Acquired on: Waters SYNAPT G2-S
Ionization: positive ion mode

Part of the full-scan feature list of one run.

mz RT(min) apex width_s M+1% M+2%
241.144 6.28 1.9e4 12 - -
253.143 6.28 1.9e4 21 14 -
223.170 6.28 1.7e4 12 - -
329.066 6.28 1.2e4 46 - -
249.110 6.28 1.1e4 17 - -
205.159 6.28 1.1e4 17 - -
332.186 6.28 8.6e3 17 - -
151.112 6.28 8.2e3 29 - -
379.211 6.28 8.1e3 21 - -
281.173 6.28 7.5e3 24 - -
381.189 6.28 7.0e3 38 - -
187.148 6.28 6.2e3 54 - -
399.200 6.28 6.2e3 21 - -
139.112 6.28 5.6e3 24 - -
297.221 6.28 5.2e3 34 - -
449.178 6.28 3.9e3 53 - -
311.145 6.28 3.6e3 17 - -
274.144 6.37 9.1e4 24 - -
347.222 6.37 7.7e4 24 - -
329.211 6.37 4.5e4 24 - -
411.162 6.37 2.8e4 16 22 -
365.232 6.37 1.4e4 16 - -
235.132 6.37 9.2e3 21 - -
398.254 6.37 7.6e3 24 - -
281.137 6.37 5.8e3 24 - -
299.200 6.37 5.6e3 21 - -
167.107 6.37 5.1e3 41 - -
317.210 6.37 4.8e3 21 - -
363.216 6.37 4.8e3 24 - -
409.146 6.37 4.6e3 16 - -
159.117 6.37 4.3e3 82 - -
323.145 6.37 3.9e3 16 - -
177.128 6.37 3.9e3 45 - -
217.032 6.37 3.9e3 24 - -
379.174 6.37 3.7e3 38 - -
195.138 6.37 3.6e3 24 - -
310.202 6.43 2.8e6 21 16 -
365.121 6.43 8.2e4 17 - -
251.128 6.43 6.5e4 29 - -
358.259 6.43 3.9e4 17 - -
